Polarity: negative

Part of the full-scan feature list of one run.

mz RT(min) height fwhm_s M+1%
101.937 0.08 4.1e0 4 -
206.927 0.11 3.0e0 3 -
147.900 0.12 4.1e0 5 -
183.019 0.13 1.4e1 6 -
100.933 0.13 4.1e0 3 -
326.811 0.13 3.0e0 3 -
138.017 0.13 2.0e0 3 -
100.933 0.15 4.1e0 3 -
353.860 0.15 3.0e0 4 -
162.985 0.16 1.4e1 7 -
145.930 0.17 6.3e0 3 -
128.925 0.17 4.1e0 3 -
158.894 0.17 4.1e0 5 -
263.869 0.19 9.1e0 2 -
162.900 0.20 9.1e0 6 -
262.860 0.23 8.1e0 6 -
145.933 0.25 7.3e0 4 -
178.974 0.26 1.2e1 6 -
134.983 0.26 9.1e0 7 -
159.893 0.27 6.1e0 8 -
152.901 0.27 6.1e0 6 -
105.934 0.27 4.0e0 8 -
459.793 0.29 5.8e0 3 -
144.943 0.29 2.0e0 3 -
162.981 0.30 1.7e1 23 -
174.953 0.30 2.0e0 4 -
162.899 0.31 1.2e1 5 -
103.917 0.31 8.1e0 4 -
112.983 0.31 4.1e0 3 -
128.935 0.31 4.1e0 5 -
174.880 0.32 1.0e1 4 -
182.959 0.32 3.9e0 4 -
147.888 0.33 3.0e0 4 -
162.986 0.34 1.3e1 4 -
210.950 0.35 5.1e0 2 -
180.899 0.36 5.1e0 5 -
144.889 0.36 3.0e0 3 -
132.874 0.37 5.1e0 8 -
164.897 0.38 5.5e0 4 -
100.955 0.39 3.0e0 4 -
103.924 0.41 1.0e1 4 -
429.814 0.42 8.1e0 3 -
190.926 0.43 1.5e1 16 -
162.895 0.43 1.0e1 3 -
134.866 0.43 5.1e0 4 -
146.940 0.44 2.1e1 10 -
218.869 0.45 8.1e0 4 -
105.938 0.45 3.0e0 4 -
235.923 0.46 5.1e0 7 -
186.875 0.46 3.0e0 5 -
103.942 0.47 2.0e0 3 -
104.931 0.49 4.1e0 5 -
214.827 0.49 3.0e0 4 -
134.988 0.50 1.5e1 6 -
145.924 0.50 1.0e1 4 -
100.931 0.51 3.0e0 5 -
178.847 0.52 5.5e0 3 -
158.888 0.52 5.1e0 6 -
150.918 0.52 4.1e0 4 -
112.983 0.52 2.0e0 5 -
174.871 0.55 8.1e0 4 -
183.018 0.56 1.7e1 17 -
217.858 0.57 1.0e1 6 -
152.902 0.57 4.1e0 5 -
134.865 0.57 5.1e0 5 -
103.921 0.59 1.1e1 8 -
116.929 0.60 1.9e1 11 -
161.893 0.60 6.1e0 6 -
115.925 0.60 6.1e0 4 -
103.917 0.62 1.1e1 5 -
248.946 0.62 4.1e0 5 -
218.865 0.63 8.1e0 6 -
128.932 0.64 4.1e0 5 -
136.863 0.64 3.0e0 4 -
542.735 0.65 3.0e0 4 -
136.915 0.65 2.0e0 5 -
206.974 0.66 2.6e1 14 -
134.989 0.66 1.6e1 3 -
151.926 0.67 2.0e0 3 -
164.898 0.68 4.1e0 4 -
842.861 0.71 2.7e1 3 -
972.827 0.72 2.8e1 4 -
656.823 0.72 1.7e1 3 -
472.932 0.72 1.4e1 2 -
1120.748 0.72 1.2e1 3 -
476.904 0.72 8.5e0 3 -
228.968 0.73 3.2e1 4 -
246.961 0.73 2.2e1 4 -
890.771 0.73 2.2e1 3 -
770.823 0.73 1.5e1 3 -
590.864 0.73 1.4e1 4 -
102.990 0.74 2.9e1 4 -
542.705 0.90 1.8e1 2 -
195.907 0.90 1.1e1 3 -
149.912 0.90 1.1e1 4 -
360.718 0.91 3.1e1 3 -
129.022 0.92 1.6e1 4 -
101.025 0.96 3.3e1 4 -
708.825 0.98 3.0e1 3 -
492.990 0.98 2.8e1 3 -
107.995 0.98 2.1e1 3 -
197.916 0.99 2.9e1 3 -
590.961 1.00 1.6e1 5 -
627.923 1.01 2.0e1 3 -
783.829 1.01 2.0e1 3 -
142.999 1.02 3.1e1 9 -
323.029 1.03 2.7e1 4 -
540.038 1.03 1.9e1 3 -
394.943 1.03 1.0e1 4 -
333.063 1.04 1.7e1 3 -
186.859 1.04 1.3e1 5 -
129.022 1.04 1.3e1 4 -
286.809 1.05 3.0e1 7 -
324.871 1.05 8.6e0 4 -
101.024 1.05 8.1e0 3 -
567.052 1.06 2.1e1 5 -
168.891 1.06 1.5e1 8 -
380.038 1.06 1.4e1 4 -
770.820 1.06 6.5e0 4 -
183.017 1.07 1.8e1 6 -
497.971 1.07 1.6e1 3 -
566.160 1.07 1.2e1 6 -
549.909 1.07 1.0e1 5 -
595.921 1.08 1.7e1 4 -
604.068 1.10 1.3e1 4 -
504.172 1.10 9.9e0 9 -
360.940 1.10 6.1e0 4 -
883.010 1.11 2.0e1 5 -
151.894 1.11 7.1e0 5 -
152.900 1.12 2.4e1 14 -
112.990 1.12 1.1e1 5 -
304.969 1.12 5.1e0 6 -
284.901 1.12 6.1e0 4 -
134.016 1.12 5.0e0 4 -
337.074 1.13 1.3e1 5 -
103.919 1.13 9.2e0 5 -
602.128 1.13 9.1e0 5 -
333.054 1.14 7.1e0 5 -
186.858 1.15 9.1e0 6 -
541.975 1.16 7.7e0 5 -
162.893 1.16 5.1e0 5 -
116.926 1.17 1.4e1 8 -
620.979 1.18 5.1e0 4 -
371.941 1.18 1.3e1 2 -
618.966 1.18 1.3e1 2 -
200.945 1.19 6.1e0 3 -
144.920 1.19 3.0e0 3 -
103.921 1.21 1.0e1 6 -
193.908 1.21 5.1e0 3 -
643.175 1.22 2.5e1 7 -
112.987 1.23 1.2e1 9 -
264.883 1.23 5.1e0 3 -
145.062 1.23 5.1e0 4 -
341.105 1.23 2.6e1 3 -
436.049 1.25 2.2e1 4 -
620.019 1.25 1.1e1 4 -
495.938 1.25 8.1e0 6 -
421.711 1.25 7.1e0 2 -
116.931 1.26 1.3e1 6 -
368.829 1.27 3.0e0 3 -
463.992 1.28 2.1e1 3 -
604.904 1.28 1.7e1 4 -
708.823 1.29 1.6e1 3 -
902.973 1.29 1.5e1 4 -
491.995 1.29 1.5e1 4 -
606.895 1.29 9.7e0 4 -
768.078 1.29 1.0e1 3 -
1155.133 1.30 2.4e1 4 -
729.111 1.30 1.0e1 4 -
682.024 1.31 1.5e1 3 -
458.964 1.31 1.0e1 4 -
751.088 1.31 9.6e0 6 -
442.001 1.33 1.9e1 6 -
308.079 1.34 2.4e1 3 -
805.025 1.34 1.3e1 5 -
577.919 1.34 9.1e0 7 -
341.105 1.35 2.6e1 4 -
456.949 1.39 1.6e1 5 -
102.950 1.39 9.2e0 6 -
559.917 1.39 4.1e0 4 -
160.007 1.40 2.8e1 6 -
228.954 1.40 7.1e0 5 -
234.956 1.40 6.1e0 4 -
566.051 1.40 1.7e1 2 -
230.952 1.41 2.3e1 8 -
114.997 1.41 5.1e0 4 -
116.930 1.42 1.8e1 27 -
764.030 1.43 2.5e1 7 -
431.946 1.43 1.6e1 4 -
405.051 1.43 1.2e1 5 -
689.062 1.44 1.8e1 6 -
228.099 1.44 1.2e1 3 -
355.994 1.44 6.0e0 6 -
765.044 1.45 2.1e1 4 -
255.083 1.45 1.9e1 4 -
211.083 1.45 1.1e1 5 -
429.953 1.45 5.1e0 4 -
441.998 1.45 2.5e1 4 -
309.080 1.45 1.5e1 4 -
721.996 1.45 9.6e0 9 -
456.947 1.46 1.9e1 6 -
671.084 1.46 1.6e1 4 -
803.001 1.46 1.5e1 9 -
787.052 1.46 1.2e1 6 -
691.066 1.46 9.1e0 2 -
336.053 1.46 9.1e0 4 -
260.088 1.46 7.1e0 4 -
161.010 1.46 5.6e0 5 -
135.061 1.47 1.6e1 6 -
412.914 1.47 1.5e1 4 -
456.962 1.47 1.4e1 4 -
234.944 1.47 8.3e0 5 -
127.053 1.47 8.1e0 5 -
704.028 1.48 2.2e1 3 -
913.271 1.48 1.3e1 5 -
230.957 1.49 2.5e1 4 -
146.047 1.49 1.2e1 4 -
166.094 1.49 1.1e1 3 -
391.997 1.49 9.1e0 4 -
354.995 1.50 2.2e1 7 -
970.203 1.50 1.3e1 6 -
397.948 1.50 1.1e1 3 -
103.919 1.50 9.1e0 7 -
197.057 1.50 8.1e0 5 -
116.022 1.50 7.1e0 6 -
424.028 1.51 2.5e1 5 -
390.974 1.51 8.1e0 3 -
431.961 1.51 7.1e0 4 -
361.996 1.51 2.6e1 8 -
112.992 1.53 5.1e0 5 -
112.987 1.56 8.1e0 7 -
142.998 1.56 6.1e0 5 -
161.047 1.56 6.1e0 3 -
183.019 1.57 1.4e1 6 -
145.015 1.58 3.0e0 4 -
178.992 1.58 3.0e0 4 -
111.010 1.60 2.0e1 7 -
133.050 1.61 1.7e1 6 -
152.901 1.61 1.6e1 4 -
372.043 1.61 1.0e1 6 -
103.924 1.62 1.3e1 4 -
200.943 1.62 6.1e0 5 -
765.208 1.62 5.1e0 4 -
341.102 1.63 1.2e1 4 -
102.948 1.63 1.1e1 11 -
913.287 1.63 9.1e0 4 -
452.134 1.63 3.0e0 5 -
156.893 1.64 7.1e0 8 -
418.025 1.64 7.1e0 6 -
206.978 1.64 4.1e0 8 -
183.969 1.66 9.5e0 5 -
566.042 1.66 7.1e0 5 -
431.815 1.66 3.0e0 5 -
565.055 1.67 2.5e1 7 -
191.024 1.67 7.1e0 6 -
142.943 1.67 9.1e0 3 -
115.006 1.68 2.0e1 7 -
221.904 1.68 9.1e0 4 -
126.948 1.69 1.8e1 5 -
152.961 1.69 7.7e0 3 -
297.983 1.69 7.4e0 4 -
196.959 1.70 2.2e1 4 -
445.958 1.70 2.1e1 5 -
178.916 1.70 3.0e0 3 -
515.947 1.71 1.8e1 4 -
388.998 1.71 1.4e1 3 -
239.939 1.71 9.1e0 4 -
516.934 1.71 6.4e0 4 -
445.939 1.72 2.2e1 5 -
318.984 1.72 1.7e1 4 -
177.910 1.72 7.6e0 5 -
182.966 1.72 3.0e0 5 -
254.888 1.73 5.1e0 3 -
279.931 1.73 3.0e0 6 -
214.932 1.74 7.1e0 5 -
382.012 1.78 1.0e1 4 -
145.925 1.78 4.1e0 3 -
159.894 1.80 6.1e0 4 -
376.034 1.81 1.5e1 4 -
587.196 1.81 8.5e0 4 -
206.971 1.81 7.1e0 6 -
122.901 1.81 4.1e0 3 -
565.055 1.82 1.8e1 3 -
115.926 1.82 5.4e0 6 -
633.191 1.83 1.9e1 2 -
183.013 1.83 1.4e1 4 -
120.995 1.83 1.2e1 5 -
152.903 1.83 1.2e1 4 -
156.892 1.83 7.1e0 4 -
172.057 1.84 9.5e0 3 -
160.895 1.84 7.1e0 6 -
132.868 1.84 5.1e0 3 -
118.995 1.84 4.1e0 8 -
629.198 1.85 1.3e1 7 -
791.231 1.85 1.1e1 2 -
103.919 1.85 9.1e0 5 -
1177.345 1.86 8.1e0 5 -
620.021 1.88 1.1e1 6 -
1177.345 1.88 8.1e0 5 -
376.042 1.88 8.1e0 3 -
152.901 1.88 6.2e0 3 -
635.113 1.89 3.0e1 5 -
535.029 1.89 5.4e0 5 -
318.079 1.89 2.7e1 4 -
482.103 1.89 2.0e1 4 -
102.952 1.90 1.2e1 9 -
863.178 1.90 1.0e1 5 -
113.019 1.90 7.0e0 4 -
304.068 1.90 6.1e0 8 -
117.019 1.91 1.0e1 4 -
309.115 1.92 1.1e1 4 -
935.287 1.92 1.1e1 3 -
1547.535 1.93 1.2e1 4 -
862.171 1.93 7.7e0 4 -
128.034 1.93 7.1e0 6 -
1549.534 1.93 5.1e0 2 -
102.948 1.94 1.5e1 4 -
779.202 1.94 1.3e1 4 -
183.013 1.94 1.3e1 4 -
100.041 1.94 9.1e0 4 -
1242.396 1.95 2.9e1 3 38
103.922 1.95 9.1e0 3 -
229.015 1.95 7.1e0 5 -
152.907 1.95 6.1e0 5 -
116.928 1.96 1.7e1 14 -
340.110 1.97 2.6e1 4 -
422.032 1.97 2.3e1 5 -
629.190 1.97 1.0e1 2 -
115.918 1.97 4.1e0 4 -
516.168 1.98 2.3e1 4 -
854.764 1.98 1.1e1 3 -
773.206 1.98 1.0e1 7 -
376.047 1.98 8.2e0 4 -
1854.502 1.98 3.0e0 4 -
1007.301 1.99 2.3e1 7 -
113.024 1.99 1.2e1 9 -
1007.287 2.00 2.1e1 5 -
306.084 2.00 1.5e1 3 -
146.940 2.00 7.1e0 7 -
217.862 2.00 4.1e0 5 -
1161.365 2.01 1.4e1 5 -
773.236 2.01 9.1e0 3 -
1386.448 2.01 8.1e0 4 -
700.147 2.01 7.9e0 4 -
1007.805 2.02 1.5e1 7 -
839.272 2.02 1.0e1 3 -
709.106 2.03 8.3e0 8 -
1008.739 2.03 6.1e0 6 -
1080.353 2.04 1.6e1 6 -
941.300 2.04 1.6e1 4 -
1160.850 2.05 1.9e1 7 -
102.059 2.05 3.0e0 4 -
161.046 2.05 2.7e1 10 -
116.926 2.05 1.6e1 3 -
145.936 2.05 1.2e1 5 -
1191.372 2.05 7.1e0 4 -
149.040 2.05 3.4e0 2 -
765.222 2.06 2.5e1 2 -
130.085 2.06 2.1e1 3 -
1313.408 2.06 1.5e1 4 -
1466.429 2.06 1.3e1 4 -
160.898 2.06 4.1e0 5 -
1385.443 2.07 1.7e1 3 -
306.075 2.07 1.3e1 4 -
926.776 2.07 1.2e1 7 -
998.295 2.07 5.1e0 4 -
162.890 2.07 3.0e0 6 -
1080.331 2.09 1.4e1 4 22
1621.059 2.09 9.3e0 5 -
1539.526 2.09 8.1e0 5 -
479.042 2.10 1.1e1 4 -
1620.506 2.10 1.1e1 5 -
1773.568 2.10 1.1e1 7 -
1538.465 2.10 8.1e0 5 -
1232.389 2.11 1.3e1 3 -
152.902 2.11 1.1e1 5 -
1281.856 2.11 5.1e0 3 -
115.916 2.11 4.1e0 3 -
1385.412 2.12 2.8e1 5 -
661.183 2.12 8.1e0 2 -
613.138 2.13 1.9e1 3 -
206.981 2.13 1.7e1 5 -
1539.474 2.13 1.4e1 5 -
174.879 2.13 6.9e0 7 -
161.044 2.14 2.2e1 6 -
1385.929 2.14 1.6e1 6 -
777.232 2.15 1.1e1 4 -
178.977 2.16 7.1e0 5 -
162.896 2.16 6.1e0 5 -
118.995 2.16 4.1e0 4 -
103.919 2.16 1.0e1 5 -
134.985 2.16 1.0e1 5 -
666.091 2.18 6.1e0 4 -
118.992 2.19 4.1e0 5 -
162.989 2.20 7.1e0 4 -
396.045 2.22 3.1e1 2 -
402.993 2.22 1.6e1 4 -
1255.430 2.22 6.1e0 4 -
809.270 2.22 7.1e0 4 -
156.891 2.24 5.2e0 4 -
